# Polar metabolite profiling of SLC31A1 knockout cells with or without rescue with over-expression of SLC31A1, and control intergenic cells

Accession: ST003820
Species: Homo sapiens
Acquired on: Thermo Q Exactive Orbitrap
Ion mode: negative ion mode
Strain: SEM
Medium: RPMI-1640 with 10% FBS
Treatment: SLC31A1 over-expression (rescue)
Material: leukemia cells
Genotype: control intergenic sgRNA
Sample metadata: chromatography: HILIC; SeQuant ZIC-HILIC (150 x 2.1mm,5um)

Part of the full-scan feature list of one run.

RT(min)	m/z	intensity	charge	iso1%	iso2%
2.84	179.991	7.4e5	-	-	-
2.84	133.994	6.9e5	-	-	-
2.84	118.030	6.1e5	-	-	-
2.84	107.991	5.6e5	-	-	-
2.84	223.980	5.4e5	-	-	-
2.87	179.988	5.6e5	-	-	-
2.89	115.040	8.9e5	-	-	-
2.92	163.062	5.1e6	-	-	-
2.92	136.051	5.1e6	-	-	-
2.92	83.025	4.9e6	-	-	-
2.92	175.062	4.1e6	-	-	-
2.92	171.067	3.9e6	-	-	-
2.92	130.041	3.8e6	-	-	-
2.92	133.052	3.6e6	-	-	-
2.92	118.041	3.5e6	-	-	-
2.92	137.036	3.4e6	-	-	-
2.92	161.047	3.4e6	-	-	-
2.92	120.057	3.3e6	-	-	-
2.92	150.067	3.1e6	-	-	-
2.92	179.057	3.1e6	-	-	-
2.92	125.036	3.1e6	-	-	-
2.92	189.078	3.0e6	-	-	-
2.92	162.067	3.0e6	-	-	-
2.92	159.067	3.0e6	-	-	-
2.92	108.020	2.9e6	-	-	-
2.92	124.051	2.8e6	-	-	-
2.92	150.031	2.8e6	-	-	-
2.92	119.025	2.7e6	-	-	-
2.92	164.046	2.7e6	-	-	-
2.92	187.062	2.7e6	-	-	-
2.92	172.958	2.7e6	-	-	-
2.92	147.068	2.7e6	-	-	-
2.92	209.002	2.7e6	-	-	-
2.92	107.025	2.6e6	-	-	-
2.92	149.047	2.6e6	-	-	-
2.92	177.078	2.6e6	-	-	-
2.92	152.046	2.5e6	-	-	-
2.92	123.020	2.5e6	-	-	-
2.92	123.056	2.5e6	-	-	-
2.92	121.041	2.4e6	-	-	-
